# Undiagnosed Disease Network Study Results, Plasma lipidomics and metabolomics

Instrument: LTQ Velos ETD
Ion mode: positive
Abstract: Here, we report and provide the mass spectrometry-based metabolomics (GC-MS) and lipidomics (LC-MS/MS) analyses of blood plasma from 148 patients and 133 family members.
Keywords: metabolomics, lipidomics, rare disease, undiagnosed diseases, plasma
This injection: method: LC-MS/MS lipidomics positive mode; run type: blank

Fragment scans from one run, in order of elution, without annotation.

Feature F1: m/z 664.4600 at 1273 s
>70% | 552.332
30-70% | 496.269 / 608.395
10-30% | 495.265 / 551.329 / 664.460
<10% | 439.201 / 440.206 / 607.393

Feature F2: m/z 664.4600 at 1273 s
>70% | 608.440
30-70% | 607.731
10-30% | 552.371
<10% | 551.453 / 609.046

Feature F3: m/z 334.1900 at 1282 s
>70% | 316.158 / 317.094
30-70% | 101.122 / 299.071
10-30% | 97.108 / 113.155 / 157.115 / 169.111 / 171.098 / 215.180

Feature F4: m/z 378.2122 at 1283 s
>70% | 360.300 / 361.260
30-70% | 98.987
10-30% | 111.114 / 141.088 / 157.086 / 195.174 / 318.242 / 343.242 / 359.406

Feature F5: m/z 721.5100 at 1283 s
>70% | 184.073
30-70% | 283.264
10-30% | 123.042 / 133.086 / 269.245 / 284.270 / 463.306 / 464.307 / 574.485 / 694.598

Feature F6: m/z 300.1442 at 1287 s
>70% | 283.245
30-70% | 282.225
10-30% | 199.082 / 200.058
<10% | 239.179 / 240.183 / 254.301 / 264.220 / 265.126 / 281.283

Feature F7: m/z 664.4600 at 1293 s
>70% | 552.332
30-70% | 496.269 / 608.395
10-30% | 495.266 / 551.329
<10% | 309.278 / 439.202 / 440.207 / 607.391 / 664.458

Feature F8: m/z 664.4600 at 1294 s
>70% | 608.498
10-30% | 552.414 / 607.666
<10% | 551.432

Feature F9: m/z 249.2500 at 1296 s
>70% | 132.120
10-30% | 118.099 / 231.199
<10% | 203.208 / 207.160

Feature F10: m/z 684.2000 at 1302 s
>70% | 341.018 / 355.070 / 359.029 / 429.089
30-70% | 221.085
10-30% | 149.045 / 225.043 / 239.095 / 281.051 / 400.985

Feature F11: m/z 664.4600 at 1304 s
>70% | 552.332
30-70% | 496.269 / 608.395
10-30% | 495.266 / 551.329 / 664.457
<10% | 309.279 / 440.206 / 607.391 / 647.546

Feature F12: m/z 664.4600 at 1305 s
>70% | 608.427
10-30% | 552.356 / 607.601
<10% | 551.352 / 609.179 / 647.516

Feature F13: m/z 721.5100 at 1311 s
>70% | 283.263 / 694.594
30-70% | 97.065 / 123.041 / 169.046 / 184.075 / 195.100 / 284.267 / 464.310 / 574.486

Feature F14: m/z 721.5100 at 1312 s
>70% | 703.658
30-70% | 661.532 / 694.674 / 702.723
10-30% | 283.329 / 465.329 / 533.418 / 574.579 / 591.449 / 704.589

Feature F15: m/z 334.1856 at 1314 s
>70% | 317.191
30-70% | 316.319
10-30% | 101.136 / 115.077 / 123.122 / 149.131 / 157.124 / 167.037 / 215.144 / 299.158

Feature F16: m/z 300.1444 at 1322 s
>70% | 283.196
30-70% | 199.127 / 282.197
10-30% | 200.200
<10% | 225.240 / 240.266 / 254.150 / 258.221 / 265.247 / 272.244

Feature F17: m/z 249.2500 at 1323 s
>70% | 132.087
30-70% | 118.112
10-30% | 231.122
<10% | 189.157 / 221.214

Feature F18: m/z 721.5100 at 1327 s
>70% | 703.654
30-70% | 465.393 / 574.626 / 661.445 / 694.720 / 702.837
10-30% | 591.465 / 663.472 / 685.227 / 704.519

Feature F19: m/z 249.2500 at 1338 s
>70% | 132.145
10-30% | 231.147
<10% | 203.173

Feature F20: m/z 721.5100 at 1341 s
>70% | 465.385 / 661.469 / 694.701 / 703.650
30-70% | 483.477 / 551.623 / 663.551 / 685.336 / 702.729 / 704.643

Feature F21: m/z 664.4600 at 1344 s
>70% | 552.332
30-70% | 496.269 / 608.395
10-30% | 495.266 / 551.329 / 664.460
<10% | 439.203 / 440.206 / 607.391 / 647.546

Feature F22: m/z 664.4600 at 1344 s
>70% | 608.465
10-30% | 552.370 / 607.705
<10% | 551.398 / 629.591 / 646.668 / 647.573

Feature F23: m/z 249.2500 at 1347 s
>70% | 132.173
10-30% | 118.148 / 231.182
<10% | 189.195 / 203.185 / 207.099

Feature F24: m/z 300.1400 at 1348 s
>70% | 283.139
30-70% | 199.105 / 282.218
10-30% | 200.139 / 240.173
<10% | 237.163 / 253.246 / 254.179 / 265.111 / 281.320

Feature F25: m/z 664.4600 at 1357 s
>70% | 608.496
10-30% | 552.406 / 607.641
<10% | 551.464 / 629.598 / 646.697 / 647.624

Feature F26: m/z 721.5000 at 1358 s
>70% | 703.620
30-70% | 661.547 / 694.705 / 702.808
10-30% | 465.373 / 574.596 / 591.351 / 663.226 / 685.634 / 704.581

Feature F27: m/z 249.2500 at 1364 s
>70% | 132.133
10-30% | 118.121 / 231.160

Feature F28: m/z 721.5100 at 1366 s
>70% | 703.650
30-70% | 465.297 / 591.329 / 661.534 / 694.755 / 702.807 / 704.553
10-30% | 464.325 / 633.433 / 663.443

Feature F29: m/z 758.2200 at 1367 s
>70% | 281.051 / 299.062 / 415.037
30-70% | 149.045 / 221.084 / 341.018 / 355.070 / 359.029 / 429.089
10-30% | 225.043

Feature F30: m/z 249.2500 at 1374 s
>70% | 132.106
10-30% | 118.107 / 231.141

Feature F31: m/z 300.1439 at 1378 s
>70% | 283.158
30-70% | 199.077 / 282.235
10-30% | 200.169 / 240.088 / 254.273
<10% | 101.139 / 258.127 / 264.332 / 281.209

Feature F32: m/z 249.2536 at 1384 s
>70% | 132.137
10-30% | 118.123 / 231.139
<10% | 203.179

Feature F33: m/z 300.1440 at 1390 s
>70% | 282.158 / 283.157
30-70% | 199.068
10-30% | 200.014 / 240.111 / 254.135 / 258.166 / 281.232
<10% | 264.243 / 265.281

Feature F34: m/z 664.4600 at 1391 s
>70% | 552.332
30-70% | 496.270 / 608.395
10-30% | 309.279 / 311.295 / 495.266 / 551.329 / 664.460
<10% | 607.391 / 647.547

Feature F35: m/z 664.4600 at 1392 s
>70% | 608.383
10-30% | 552.345 / 607.425
<10% | 309.270 / 311.290 / 551.450 / 609.071 / 629.532 / 646.579 / 647.520

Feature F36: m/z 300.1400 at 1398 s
>70% | 283.174
30-70% | 282.215
10-30% | 199.121 / 200.108 / 240.175 / 254.168
<10% | 242.157 / 257.161 / 258.186 / 264.240

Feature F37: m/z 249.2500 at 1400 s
>70% | 132.154
10-30% | 118.112 / 231.154
<10% | 203.167

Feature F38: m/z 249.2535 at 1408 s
>70% | 132.108
10-30% | 118.116 / 231.215

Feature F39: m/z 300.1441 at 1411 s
>70% | 283.202
30-70% | 199.112 / 282.227
10-30% | 200.061 / 240.134 / 254.189
<10% | 222.231 / 237.166 / 258.220 / 264.103

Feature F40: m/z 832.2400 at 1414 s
>70% | 355.070
30-70% | 221.084 / 281.051
10-30% | 149.045 / 239.095 / 299.062 / 341.018 / 359.029 / 415.037 / 429.089

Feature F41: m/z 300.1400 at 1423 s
>70% | 283.190
30-70% | 282.247
10-30% | 199.132 / 200.150 / 240.203 / 258.128
<10% | 239.228 / 243.261 / 254.219 / 265.253

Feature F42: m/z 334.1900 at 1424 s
>70% | 316.155 / 317.175
30-70% | 215.230 / 299.107
10-30% | 113.061 / 131.098 / 149.143 / 169.155 / 171.133 / 274.123

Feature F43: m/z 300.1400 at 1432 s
>70% | 283.186
30-70% | 199.041 / 282.131
10-30% | 200.149 / 240.242 / 258.183
<10% | 237.283 / 241.160 / 243.280 / 265.160

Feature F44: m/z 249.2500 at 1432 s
>70% | 132.086
10-30% | 118.085 / 231.165
<10% | 207.171

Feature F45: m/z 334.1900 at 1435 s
>70% | 316.177 / 317.226
30-70% | 215.144
10-30% | 97.105 / 113.150 / 157.135 / 169.132 / 171.214 / 274.119 / 299.371

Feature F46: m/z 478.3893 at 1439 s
>70% | 460.468 / 461.332
10-30% | 393.190 / 418.305 / 419.332 / 420.307 / 433.322 / 442.277 / 443.268 / 469.553

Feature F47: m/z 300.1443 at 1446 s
>70% | 283.226
30-70% | 282.213
10-30% | 199.104 / 200.040 / 240.252 / 254.274 / 281.237
<10% | 258.957 / 264.262 / 265.164

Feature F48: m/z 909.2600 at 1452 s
>70% | 429.113 / 430.158 / 431.209
30-70% | 355.075 / 356.184 / 357.092 / 432.121 / 607.636 / 891.760 / 892.792

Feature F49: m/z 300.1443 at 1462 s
>70% | 283.192
30-70% | 199.119 / 282.246
10-30% | 200.093 / 240.092 / 264.998
<10% | 212.243 / 254.284 / 258.320 / 281.280

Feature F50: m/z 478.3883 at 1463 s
>70% | 460.317 / 461.232
30-70% | 459.433
10-30% | 415.329 / 418.232 / 419.330 / 420.188 / 442.224 / 443.203 / 469.095

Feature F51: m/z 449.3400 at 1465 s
>70% | 431.305
10-30% | 141.177 / 290.237 / 291.129 / 335.139 / 389.078 / 391.295 / 413.303 / 430.384 / 432.231

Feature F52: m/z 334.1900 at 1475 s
>70% | 316.145 / 317.138
30-70% | 215.108 / 299.177
10-30% | 99.065 / 101.087 / 113.099 / 157.115 / 274.255 / 298.245

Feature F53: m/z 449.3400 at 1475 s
>70% | 431.255
10-30% | 141.120 / 239.255 / 290.130 / 291.147 / 335.143 / 389.130 / 391.362 / 413.362 / 432.400

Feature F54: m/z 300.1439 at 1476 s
>70% | 283.143
30-70% | 199.110 / 282.154
10-30% | 200.076 / 240.191 / 264.119
<10% | 243.138 / 258.121 / 265.318 / 281.251

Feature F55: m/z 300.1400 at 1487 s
>70% | 283.147
30-70% | 199.077 / 282.187
10-30% | 200.082 / 258.290
<10% | 240.227 / 243.247 / 254.304 / 265.283 / 281.187

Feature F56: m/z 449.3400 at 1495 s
>70% | 431.358
30-70% | 335.239 / 389.296
10-30% | 141.129 / 239.237 / 290.148 / 291.155 / 391.365 / 413.460 / 432.286

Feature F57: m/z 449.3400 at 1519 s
>70% | 431.331
30-70% | 335.078
10-30% | 141.131 / 239.185 / 290.218 / 291.196 / 389.331 / 391.271 / 413.172 / 432.255

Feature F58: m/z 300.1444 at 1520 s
>70% | 282.220 / 283.127
30-70% | 199.084 / 200.066
10-30% | 240.238 / 258.221
<10% | 211.136 / 239.289 / 241.108 / 265.188

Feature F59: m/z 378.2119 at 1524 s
>70% | 360.298 / 361.171
30-70% | 318.152
10-30% | 123.110 / 157.157 / 195.133 / 290.199 / 342.067 / 343.109 / 359.290

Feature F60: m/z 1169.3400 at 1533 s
>70% | 1151.167 / 1152.020
30-70% | 1081.448 / 1094.724
10-30% | 861.876 / 998.035 / 1109.157 / 1110.074 / 1111.164 / 1123.150
